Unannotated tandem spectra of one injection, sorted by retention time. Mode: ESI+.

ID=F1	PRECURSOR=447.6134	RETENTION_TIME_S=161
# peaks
1. 95.0187 <14>
2. 97.0270 <16>
3. 112.0495 <30>
4. 136.0607 <100>
5. 138.0515 <15>
6. 152.0540 <79>
7. 187.0766 <18>
8. 199.0973 <15>
9. 216.0872 <19>
10. 227.0930 <15>
11. 261.0691 <16>
12. 264.0937 <14>
13. 349.2007 <18>
14. 359.1589 <18>

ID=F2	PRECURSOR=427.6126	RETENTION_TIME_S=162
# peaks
1. 81.0270 <12>
2. 111.8644 <12>
3. 112.0498 <33>
4. 126.0618 <13>
5. 135.0250 <12>
6. 136.0599 <100>
7. 137.0636 <18>
8. 152.0546 <18>
9. 187.1021 <12>
10. 192.0739 <23>
11. 216.0845 <50>
12. 239.1011 <12>
13. 333.1203 <13>
14. 354.1436 <12>

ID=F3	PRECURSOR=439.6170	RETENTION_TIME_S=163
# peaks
1. 136.0608 <100>
2. 141.1235 <15>
3. 143.1142 <13>
4. 152.0551 <45>
5. 155.0794 <22>
6. 161.0604 <14>
7. 171.0733 <13>
8. 187.1267 <14>
9. 204.0873 <13>
10. 206.0943 <13>
11. 216.0831 <19>
12. 308.1385 <13>
13. 346.1838 <14>
14. 425.2603 <14>

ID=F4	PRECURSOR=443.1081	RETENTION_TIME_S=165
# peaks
1. 83.0218 <17>
2. 110.0720 <18>
3. 116.0704 <15>
4. 136.0602 <62>
5. 138.0516 <19>
6. 152.0553 <100>
7. 152.0874 <16>
8. 161.0621 <24>
9. 189.0979 <14>
10. 193.1154 <15>
11. 216.0892 <34>
12. 245.1263 <16>
13. 284.1500 <14>
14. 306.9149 <16>

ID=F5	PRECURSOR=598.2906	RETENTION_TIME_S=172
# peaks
1. 112.0498 <26>
2. 136.0590 <35>
3. 143.1144 <35>
4. 152.0497 <19>
5. 171.0744 <31>
6. 428.2001 <41>
7. 428.7076 <40>
8. 429.2024 <23>
9. 430.1884 <37>
10. 431.1885 <25>
11. 513.2402 <100>
12. 513.7362 <73>
13. 514.2425 <25>
14. 598.2840 <19>

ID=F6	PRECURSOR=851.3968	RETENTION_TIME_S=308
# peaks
1. 184.0722 <11>
2. 199.0724 <10>
3. 222.0976 <11>
4. 269.1184 <7>
5. 375.1405 <9>
6. 418.2068 <7>
7. 436.2386 <7>
8. 437.1943 <100>
9. 438.1967 <33>
10. 438.3170 <7>
11. 439.1909 <9>
12. 487.6887 <8>
13. 567.3361 <7>
14. 760.8493 <8>

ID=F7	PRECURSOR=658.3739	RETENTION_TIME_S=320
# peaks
1. 110.0670 <12>
2. 126.0509 <11>
3. 191.1072 <27>
4. 242.1561 <29>
5. 244.1690 <100>
6. 244.2615 <13>
7. 245.1708 <13>
8. 246.8652 <10>
9. 361.2309 <11>
10. 416.0877 <10>
11. 437.1950 <26>
12. 438.2054 <21>
13. 442.2128 <12>
14. 583.9520 <11>

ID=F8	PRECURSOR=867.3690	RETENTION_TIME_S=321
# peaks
1. 187.1051 <9>
2. 349.2828 <9>
3. 437.1945 <15>
4. 438.1929 <9>
5. 453.1673 <100>
6. 453.2263 <9>
7. 454.1678 <9>
8. 456.1609 <10>
9. 509.2830 <9>
10. 573.2030 <9>
11. 577.3174 <9>
12. 687.3771 <9>
13. 747.1053 <8>
14. 770.0882 <8>

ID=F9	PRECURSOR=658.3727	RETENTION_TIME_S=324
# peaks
1. 170.0662 <5>
2. 242.1509 <12>
3. 243.1512 <6>
4. 244.1697 <100>
5. 244.2617 <9>
6. 245.1727 <22>
7. 245.2177 <5>
8. 247.0912 <6>
9. 378.6793 <5>
10. 434.2149 <5>
11. 437.1897 <15>
12. 438.2029 <8>
13. 439.1942 <6>
14. 471.6896 <6>

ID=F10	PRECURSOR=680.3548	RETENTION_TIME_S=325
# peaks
1. 215.1087 <12>
2. 259.0883 <13>
3. 274.0782 <12>
4. 294.1347 <12>
5. 295.0627 <12>
6. 347.1649 <11>
7. 353.1648 <12>
8. 355.2785 <12>
9. 437.1941 <100>
10. 438.1973 <25>
11. 438.2629 <12>
12. 439.2788 <12>
13. 520.9634 <11>
14. 565.1886 <11>

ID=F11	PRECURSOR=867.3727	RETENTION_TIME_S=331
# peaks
1. 162.0516 <8>
2. 216.8587 <8>
3. 269.1641 <9>
4. 437.1924 <10>
5. 438.2038 <8>
6. 453.1659 <100>
7. 454.1735 <45>
8. 455.1751 <28>
9. 606.1492 <9>
10. 613.0694 <8>
11. 624.1686 <9>
12. 679.1005 <11>
13. 683.2821 <10>
14. 854.6942 <9>

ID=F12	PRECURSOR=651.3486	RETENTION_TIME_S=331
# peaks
1. 117.0535 <14>
2. 129.0569 <13>
3. 133.0850 <13>
4. 190.0944 <13>
5. 223.0584 <13>
6. 303.2211 <14>
7. 337.2223 <13>
8. 357.2747 <14>
9. 390.2904 <14>
10. 415.0704 <13>
11. 437.1936 <100>
12. 438.1968 <36>
13. 439.1941 <20>
14. 459.6833 <13>

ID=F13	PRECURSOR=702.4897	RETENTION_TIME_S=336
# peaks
1. 138.0564 <8>
2. 168.9404 <10>
3. 171.0111 <9>
4. 184.0725 <13>
5. 258.0304 <10>
6. 288.2889 <100>
7. 289.2941 <25>
8. 290.2961 <11>
9. 438.1961 <12>
10. 471.1804 <9>
11. 472.3202 <9>
12. 503.0090 <9>
13. 511.1916 <8>
14. 582.5164 <10>

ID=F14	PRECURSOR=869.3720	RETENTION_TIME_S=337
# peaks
1. 158.9639 <6>
2. 251.1162 <6>
3. 326.1768 <7>
4. 416.2210 <6>
5. 437.1924 <59>
6. 438.1950 <22>
7. 453.1678 <100>
8. 454.1707 <37>
9. 455.1693 <21>
10. 484.8129 <6>
11. 551.8469 <6>
12. 620.7809 <6>
13. 693.2106 <6>
14. 699.0269 <6>

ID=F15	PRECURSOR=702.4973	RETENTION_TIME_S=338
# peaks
1. 165.9514 <8>
2. 174.1420 <9>
3. 209.1217 <8>
4. 273.1475 <10>
5. 284.8743 <10>
6. 288.2898 <100>
7. 289.2910 <26>
8. 305.2110 <10>
9. 426.1956 <8>
10. 437.1962 <10>
11. 524.9361 <10>
12. 545.8395 <8>
13. 550.9041 <12>
14. 605.5176 <8>

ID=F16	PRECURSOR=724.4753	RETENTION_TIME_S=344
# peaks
1. 91.0518 <8>
2. 195.0427 <8>
3. 275.9370 <8>
4. 329.0478 <9>
5. 376.2650 <9>
6. 418.9138 <8>
7. 436.8568 <9>
8. 437.1927 <100>
9. 437.2357 <18>
10. 438.1978 <23>
11. 439.1949 <11>
12. 453.1588 <9>
13. 576.3192 <10>
14. 708.5818 <10>

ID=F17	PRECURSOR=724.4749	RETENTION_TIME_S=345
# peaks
1. 197.0439 <10>
2. 302.0691 <12>
3. 305.1587 <9>
4. 309.2035 <9>
5. 419.2394 <10>
6. 437.1937 <100>
7. 437.2675 <10>
8. 438.1977 <36>
9. 439.2001 <16>
10. 450.9451 <10>
11. 472.3022 <9>
12. 475.7602 <9>
13. 508.1975 <10>
14. 587.5205 <8>

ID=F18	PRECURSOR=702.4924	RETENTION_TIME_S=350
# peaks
1. 184.0752 <2>
2. 218.2658 <2>
3. 268.2649 <3>
4. 288.2896 <100>
5. 289.2938 <15>
6. 290.2974 <5>
7. 339.2845 <3>
8. 437.1915 <11>
9. 438.1982 <2>
10. 622.9271 <2>

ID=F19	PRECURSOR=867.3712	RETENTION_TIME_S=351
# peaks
1. 203.0804 <8>
2. 342.0061 <6>
3. 368.1161 <6>
4. 437.1998 <16>
5. 438.2031 <9>
6. 453.1674 <100>
7. 454.1724 <44>
8. 455.1633 <16>
9. 456.1730 <9>
10. 456.2584 <6>
11. 490.9156 <6>
12. 661.0343 <5>
13. 736.1862 <6>
14. 740.1827 <6>

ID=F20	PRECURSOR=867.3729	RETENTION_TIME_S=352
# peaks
1. 120.0816 <7>
2. 140.0597 <8>
3. 226.0759 <7>
4. 309.1793 <8>
5. 430.1155 <8>
6. 437.1916 <10>
7. 438.2003 <9>
8. 453.1674 <100>
9. 454.1707 <34>
10. 455.1649 <14>
11. 477.2707 <7>
12. 487.1267 <8>
13. 605.5569 <10>
14. 712.9547 <7>

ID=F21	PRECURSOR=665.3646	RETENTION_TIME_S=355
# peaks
1. 147.1130 <8>
2. 184.0692 <10>
3. 209.0439 <7>
4. 243.1322 <7>
5. 250.1279 <13>
6. 284.8722 <13>
7. 338.7127 <7>
8. 354.3307 <7>
9. 437.1939 <100>
10. 437.2932 <7>
11. 438.1208 <8>
12. 438.1977 <33>
13. 453.1893 <7>
14. 494.1844 <9>

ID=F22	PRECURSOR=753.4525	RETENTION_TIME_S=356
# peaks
1. 129.0499 <8>
2. 135.0805 <9>
3. 184.0784 <8>
4. 283.1756 <8>
5. 288.2851 <8>
6. 337.2338 <11>
7. 339.2580 <15>
8. 423.1843 <10>
9. 437.1945 <100>
10. 437.2635 <13>
11. 438.1969 <73>
12. 439.2028 <11>
13. 440.1953 <7>
14. 440.3287 <8>

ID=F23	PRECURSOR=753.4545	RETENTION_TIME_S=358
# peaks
1. 118.0816 <6>
2. 119.0865 <6>
3. 120.0875 <10>
4. 164.9236 <9>
5. 187.0752 <6>
6. 337.2352 <8>
7. 339.1784 <6>
8. 392.1578 <6>
9. 437.1940 <100>
10. 437.2700 <9>
11. 438.1957 <31>
12. 438.2657 <6>
13. 439.1985 <10>
14. 453.1771 <7>

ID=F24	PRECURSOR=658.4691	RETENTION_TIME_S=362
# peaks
1. 80.9484 <14>
2. 140.0654 <22>
3. 229.1560 <14>
4. 244.1660 <19>
5. 244.2622 <100>
6. 245.2674 <23>
7. 321.2631 <13>
8. 340.2626 <13>
9. 437.1958 <38>
10. 438.1981 <24>
11. 439.1998 <15>
12. 453.1393 <13>
13. 551.1238 <12>
14. 655.2780 <12>

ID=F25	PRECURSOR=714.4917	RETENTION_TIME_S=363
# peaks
1. 109.0961 <10>
2. 119.0838 <17>
3. 122.0793 <15>
4. 244.9832 <12>
5. 280.2667 <19>
6. 282.2780 <66>
7. 283.2766 <15>
8. 298.2188 <29>
9. 304.0209 <11>
10. 304.2846 <100>
11. 437.1954 <46>
12. 437.2769 <11>
13. 438.1983 <17>
14. 456.2161 <11>

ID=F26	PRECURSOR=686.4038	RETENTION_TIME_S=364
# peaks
1. 99.0821 <7>
2. 171.0004 <8>
3. 172.0783 <8>
4. 270.1841 <52>
5. 270.2311 <7>
6. 271.1856 <19>
7. 272.2007 <100>
8. 272.9731 <9>
9. 273.2032 <23>
10. 370.3236 <9>
11. 437.1942 <32>
12. 438.2033 <9>
13. 520.2234 <7>
14. 661.3917 <7>

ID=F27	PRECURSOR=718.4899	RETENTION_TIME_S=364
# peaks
1. 256.2636 <6>
2. 268.1406 <5>
3. 282.2874 <13>
4. 283.2830 <5>
5. 284.2974 <7>
6. 304.2839 <100>
7. 305.2876 <18>
8. 415.2034 <7>
9. 437.1943 <47>
10. 438.1966 <11>
11. 439.1929 <7>
12. 565.0317 <5>
13. 577.5384 <5>
14. 578.5145 <5>

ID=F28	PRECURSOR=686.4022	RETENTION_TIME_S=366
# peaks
1. 166.9129 <5>
2. 216.1155 <5>
3. 270.1838 <47>
4. 271.1880 <22>
5. 272.2005 <100>
6. 272.2935 <12>
7. 273.2011 <31>
8. 274.2007 <6>
9. 305.1448 <5>
10. 349.0337 <6>
11. 437.1947 <28>
12. 438.1971 <7>
13. 602.2444 <5>
14. 603.2937 <7>

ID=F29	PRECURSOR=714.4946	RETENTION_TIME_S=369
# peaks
1. 119.0831 <21>
2. 121.0988 <12>
3. 280.2662 <28>
4. 282.2788 <100>
5. 283.2811 <26>
6. 298.2157 <29>
7. 299.2169 <15>
8. 302.2675 <17>
9. 303.1505 <13>
10. 320.0773 <13>
11. 415.2112 <13>
12. 415.2724 <13>
13. 437.1945 <66>
14. 438.2003 <33>

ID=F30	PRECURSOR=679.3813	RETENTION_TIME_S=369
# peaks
1. 119.0859 <5>
2. 196.0351 <5>
3. 270.1830 <8>
4. 375.2440 <5>
5. 430.8039 <5>
6. 437.1455 <4>
7. 437.1940 <100>
8. 438.1974 <28>
9. 439.1935 <11>
10. 454.1675 <5>
11. 464.1857 <5>
12. 478.3001 <5>
13. 527.2520 <5>
14. 538.5124 <7>

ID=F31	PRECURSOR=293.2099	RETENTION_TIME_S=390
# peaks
1. 93.0660 <8>
2. 95.0827 <7>
3. 129.9957 <6>
4. 130.0591 <6>
5. 135.1198 <9>
6. 154.0623 <6>
7. 159.0723 <6>
8. 168.0786 <26>
9. 183.0667 <11>
10. 184.0744 <100>
11. 185.0843 <34>
12. 186.0921 <7>
13. 204.9401 <8>
14. 291.0945 <6>

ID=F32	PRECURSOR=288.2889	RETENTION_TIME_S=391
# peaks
1. 74.0274 <14>
2. 126.1133 <14>
3. 133.1056 <16>
4. 135.0783 <26>
5. 137.0609 <17>
6. 151.1110 <23>
7. 159.0659 <100>
8. 160.0687 <23>
9. 166.1051 <14>
10. 172.0768 <46>
11. 200.1001 <16>
12. 201.1673 <14>
13. 249.1835 <17>
14. 286.2145 <74>

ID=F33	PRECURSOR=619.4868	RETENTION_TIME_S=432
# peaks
1. 98.9793 <5>
2. 211.2023 <5>
3. 214.2174 <5>
4. 238.1279 <4>
5. 303.2278 <5>
6. 312.2487 <5>
7. 319.1871 <8>
8. 319.2237 <15>
9. 321.1976 <6>
10. 321.2397 <100>
11. 322.2433 <9>
12. 323.1613 <7>
13. 335.2109 <4>
14. 358.3235 <5>

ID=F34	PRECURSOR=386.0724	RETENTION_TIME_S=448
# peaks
1. 91.0517 <18>
2. 103.0507 <15>
3. 184.1392 <14>
4. 190.0315 <15>
5. 191.0383 <69>
6. 204.1353 <16>
7. 204.1750 <14>
8. 223.0065 <18>
9. 235.0608 <15>
10. 274.1251 <100>
11. 275.1943 <15>
12. 276.1283 <16>
13. 301.1402 <18>
14. 329.2097 <16>

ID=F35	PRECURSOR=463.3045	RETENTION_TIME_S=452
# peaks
1. 121.0616 <10>
2. 124.0899 <10>
3. 155.0070 <16>
4. 184.0693 <9>
5. 186.0864 <10>
6. 201.0741 <9>
7. 227.1470 <9>
8. 294.3162 <70>
9. 294.3458 <13>
10. 295.3184 <11>
11. 312.3255 <21>
12. 345.2682 <9>
13. 392.2896 <10>
14. 463.3035 <100>

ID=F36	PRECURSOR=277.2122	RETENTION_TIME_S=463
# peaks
1. 87.0360 <13>
2. 93.0373 <12>
3. 95.0809 <17>
4. 103.8698 <11>
5. 105.0767 <15>
6. 109.0961 <12>
7. 121.0262 <41>
8. 122.0348 <11>
9. 149.0219 <100>
10. 150.0264 <22>
11. 155.0856 <12>
12. 175.0667 <12>
13. 175.1009 <10>
14. 227.0843 <11>

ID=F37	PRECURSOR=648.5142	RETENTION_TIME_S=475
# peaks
1. 138.0586 <12>
2. 184.0722 <100>
3. 264.2658 <19>
4. 265.2783 <13>
5. 304.2595 <13>
6. 305.2671 <14>
7. 320.1661 <12>
8. 321.2388 <31>
9. 332.8737 <11>
10. 347.2565 <29>
11. 349.2357 <23>
12. 349.2739 <17>
13. 350.2646 <44>
14. 351.2675 <13>

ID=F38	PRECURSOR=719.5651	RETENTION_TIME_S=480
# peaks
1. 124.9973 <7>
2. 184.0727 <100>
3. 239.2346 <8>
4. 264.2722 <6>
5. 347.2722 <4>
6. 348.2560 <4>
7. 350.2664 <6>
8. 354.0880 <5>
9. 381.2249 <4>
10. 391.2411 <5>
11. 393.2647 <4>
12. 577.5204 <26>
13. 578.5243 <13>
14. 579.5260 <6>

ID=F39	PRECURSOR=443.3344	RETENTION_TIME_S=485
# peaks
1. 96.0740 <12>
2. 97.0938 <10>
3. 101.0669 <12>
4. 134.0224 <10>
5. 161.1369 <16>
6. 183.0624 <12>
7. 190.0507 <10>
8. 202.0255 <11>
9. 226.1808 <12>
10. 242.1822 <14>
11. 290.0006 <10>
12. 362.3085 <10>
13. 441.2395 <10>
14. 443.3365 <100>

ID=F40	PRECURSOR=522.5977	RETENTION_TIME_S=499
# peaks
1. 95.0421 <8>
2. 109.0276 <9>
3. 109.0920 <8>
4. 134.0913 <9>
5. 151.1476 <8>
6. 187.0181 <8>
7. 256.2708 <8>
8. 264.2707 <20>
9. 265.2777 <11>
10. 270.2823 <8>
11. 270.3142 <9>
12. 373.2179 <8>
13. 520.3420 <8>
14. 522.5969 <100>

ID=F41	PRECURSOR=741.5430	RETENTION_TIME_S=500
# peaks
1. 95.0840 <20>
2. 146.9805 <35>
3. 155.0063 <19>
4. 184.0729 <100>
5. 185.0811 <24>
6. 313.2715 <24>
7. 361.2682 <22>
8. 417.2964 <21>
9. 599.5011 <60>
10. 600.5079 <42>
11. 603.5334 <35>
12. 605.5408 <27>
13. 605.5714 <29>
14. 682.4750 <59>

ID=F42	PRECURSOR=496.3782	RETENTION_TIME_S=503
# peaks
1. 87.8987 <15>
2. 89.0599 <14>
3. 111.0776 <14>
4. 119.0836 <14>
5. 184.0723 <16>
6. 263.2002 <14>
7. 265.1937 <17>
8. 322.3468 <78>
9. 323.3544 <29>
10. 340.3555 <28>
11. 341.3562 <19>
12. 399.3313 <15>
13. 420.3245 <15>
14. 494.5686 <100>

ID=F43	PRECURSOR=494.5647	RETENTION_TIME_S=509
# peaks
1. 89.0584 <8>
2. 133.0835 <14>
3. 139.0835 <9>
4. 149.0919 <8>
5. 169.0565 <8>
6. 175.1454 <9>
7. 225.0666 <9>
8. 235.1281 <8>
9. 244.2649 <9>
10. 271.2819 <9>
11. 307.1083 <9>
12. 322.3488 <25>
13. 340.3626 <8>
14. 494.5640 <100>

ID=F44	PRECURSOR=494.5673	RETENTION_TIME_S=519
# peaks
1. 81.0683 <7>
2. 183.1000 <6>
3. 184.0703 <14>
4. 189.0490 <7>
5. 189.0845 <7>
6. 191.0385 <9>
7. 227.1024 <7>
8. 242.2594 <7>
9. 270.2415 <6>
10. 270.3084 <17>
11. 351.2661 <7>
12. 491.3745 <7>
13. 492.3290 <8>
14. 494.5677 <100>

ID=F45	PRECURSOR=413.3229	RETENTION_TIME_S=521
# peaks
1. 95.0829 <13>
2. 109.1056 <17>
3. 116.0707 <20>
4. 124.9952 <18>
5. 184.0691 <43>
6. 185.0824 <15>
7. 191.0770 <16>
8. 237.0803 <15>
9. 254.2796 <14>
10. 264.2676 <21>
11. 321.1492 <14>
12. 383.0866 <15>
13. 411.3855 <14>
14. 413.3250 <100>

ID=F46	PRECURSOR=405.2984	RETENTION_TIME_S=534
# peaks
1. 149.0921 <34>
2. 162.0794 <33>
3. 175.1483 <40>
4. 179.0954 <33>
5. 182.0819 <54>
6. 183.9266 <32>
7. 184.0687 <77>
8. 184.9741 <35>
9. 209.1966 <35>
10. 246.1641 <31>
11. 264.2715 <100>
12. 311.2943 <34>
13. 403.3138 <31>
14. 403.4266 <33>

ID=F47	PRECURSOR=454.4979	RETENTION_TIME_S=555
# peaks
1. 85.0225 <17>
2. 101.0707 <17>
3. 132.0985 <13>
4. 153.1311 <14>
5. 184.0693 <13>
6. 198.2263 <16>
7. 226.2518 <20>
8. 250.1689 <14>
9. 254.2752 <17>
10. 311.2518 <14>
11. 359.2345 <13>
12. 436.4799 <14>
13. 452.4936 <13>
14. 454.4978 <100>

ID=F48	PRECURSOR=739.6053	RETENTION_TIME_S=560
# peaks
1. 93.0699 <9>
2. 94.0718 <9>
3. 107.0873 <12>
4. 184.0721 <77>
5. 185.0779 <11>
6. 186.0788 <13>
7. 237.2210 <11>
8. 264.2719 <10>
9. 282.2816 <11>
10. 381.2973 <100>
11. 382.3032 <12>
12. 383.3048 <10>
13. 599.5087 <12>
14. 601.5219 <28>

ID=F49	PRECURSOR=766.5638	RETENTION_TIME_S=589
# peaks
1. 104.1109 <6>
2. 164.0037 <8>
3. 184.0725 <100>
4. 185.0740 <19>
5. 185.0981 <7>
6. 375.3246 <6>
7. 385.2635 <6>
8. 431.3497 <6>
9. 625.5188 <19>
10. 627.5274 <12>
11. 762.5976 <8>
12. 763.6144 <6>
13. 764.5064 <7>
14. 766.5649 <10>

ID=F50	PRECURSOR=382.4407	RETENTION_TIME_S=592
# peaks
1. 79.0531 <20>
2. 100.0682 <14>
3. 111.0588 <15>
4. 120.8607 <16>
5. 145.0400 <17>
6. 170.0016 <14>
7. 184.0694 <23>
8. 209.2026 <16>
9. 211.1247 <14>
10. 214.2521 <22>
11. 292.2970 <14>
12. 306.2959 <15>
13. 349.3094 <17>
14. 382.4421 <100>

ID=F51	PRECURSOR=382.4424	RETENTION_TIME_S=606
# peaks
1. 87.0435 <17>
2. 105.0686 <15>
3. 109.0995 <15>
4. 114.0959 <20>
5. 135.1163 <17>
6. 137.0958 <15>
7. 149.0265 <17>
8. 167.1367 <14>
9. 184.0734 <23>
10. 264.2676 <15>
11. 284.2978 <14>
12. 291.2766 <15>
13. 345.1937 <15>
14. 382.4407 <100>

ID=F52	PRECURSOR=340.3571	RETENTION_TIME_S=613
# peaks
1. 79.0529 <6>
2. 88.0715 <10>
3. 95.0818 <14>
4. 100.0771 <6>
5. 109.0996 <13>
6. 125.1017 <6>
7. 130.1204 <6>
8. 200.1985 <6>
9. 213.1190 <6>
10. 282.0997 <6>
11. 284.2968 <13>
12. 309.1058 <6>
13. 338.3456 <10>
14. 340.3580 <100>

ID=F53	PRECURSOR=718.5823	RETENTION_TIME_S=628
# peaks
1. 67.8801 <5>
2. 107.0894 <5>
3. 167.1315 <6>
4. 184.0726 <100>
5. 185.0750 <13>
6. 247.1688 <9>
7. 339.2903 <10>
8. 575.5052 <24>
9. 576.5081 <8>
10. 577.5203 <35>
11. 578.5183 <14>
12. 605.5630 <6>
13. 716.5186 <6>
14. 718.5790 <18>

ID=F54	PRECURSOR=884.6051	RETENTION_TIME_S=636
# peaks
1. 99.0743 <8>
2. 125.0863 <9>
3. 142.0296 <10>
4. 184.0701 <17>
5. 191.0247 <8>
6. 199.1678 <9>
7. 227.2012 <19>
8. 272.1991 <9>
9. 575.4900 <9>
10. 603.3922 <10>
11. 614.5025 <8>
12. 868.7361 <10>
13. 881.4370 <9>
14. 884.6090 <100>

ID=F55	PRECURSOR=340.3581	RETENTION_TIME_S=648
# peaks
1. 88.0742 <10>
2. 96.0800 <10>
3. 102.0894 <30>
4. 109.1089 <11>
5. 111.0757 <10>
6. 123.1113 <10>
7. 127.1134 <10>
8. 173.1628 <12>
9. 196.1694 <11>
10. 241.1226 <10>
11. 254.2642 <11>
12. 323.1441 <13>
13. 338.3606 <12>
14. 340.3597 <100>

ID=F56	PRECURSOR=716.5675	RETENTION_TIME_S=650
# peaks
1. 184.0725 <72>
2. 252.2728 <9>
3. 264.2683 <100>
4. 265.2712 <18>
5. 282.2780 <10>
6. 506.4949 <19>
7. 518.4922 <23>
8. 519.4976 <20>
9. 520.5023 <10>
10. 536.5054 <20>
11. 537.5094 <12>
12. 575.5089 <9>
13. 577.5190 <16>
14. 713.5563 <8>

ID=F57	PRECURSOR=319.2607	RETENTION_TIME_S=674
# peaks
1. 97.0527 <38>
2. 109.0630 <34>
3. 109.0983 <37>
4. 110.0585 <100>
5. 127.0707 <35>
6. 150.1036 <34>
7. 152.1098 <40>
8. 174.1029 <35>
9. 178.1444 <36>
10. 212.0470 <33>
11. 213.1341 <34>
12. 280.1671 <35>
13. 291.1460 <38>
14. 317.2958 <42>

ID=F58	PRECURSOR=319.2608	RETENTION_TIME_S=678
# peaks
1. 92.0561 <84>
2. 110.0573 <90>
3. 120.0902 <84>
4. 121.0966 <87>
5. 124.0722 <91>
6. 126.1288 <87>
7. 135.1107 <91>
8. 151.0742 <85>
9. 213.1149 <88>
10. 221.2005 <100>
11. 246.0951 <88>
12. 265.1058 <85>
13. 265.1285 <87>
14. 275.2407 <87>

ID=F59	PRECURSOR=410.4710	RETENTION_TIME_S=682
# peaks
1. 86.0964 <10>
2. 97.0291 <10>
3. 115.0426 <8>
4. 143.0785 <10>
5. 149.1340 <10>
6. 184.0703 <10>
7. 229.1167 <9>
8. 242.2839 <8>
9. 256.2738 <9>
10. 274.2491 <11>
11. 282.1832 <8>
12. 285.1495 <8>
13. 308.3165 <8>
14. 410.4709 <100>

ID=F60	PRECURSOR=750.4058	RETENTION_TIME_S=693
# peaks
1. 184.0734 <78>
2. 185.0753 <16>
3. 227.2010 <9>
4. 361.2709 <15>
5. 482.5251 <9>
6. 607.5477 <9>
7. 611.5529 <9>
8. 709.3810 <100>
9. 709.7523 <12>
10. 710.3858 <36>
11. 711.3791 <55>
12. 712.3755 <33>
13. 747.6027 <9>
14. 748.6332 <9>

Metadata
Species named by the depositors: Pseudomonas aeruginosa group
Acquired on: maXis
Study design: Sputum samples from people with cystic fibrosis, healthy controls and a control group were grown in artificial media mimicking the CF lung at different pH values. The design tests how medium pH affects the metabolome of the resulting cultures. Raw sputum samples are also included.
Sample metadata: health: cystic fibrosis; material: sputum culture in artificial CF medium; setting: pH 8.5
Study: WinCF pH Experiments
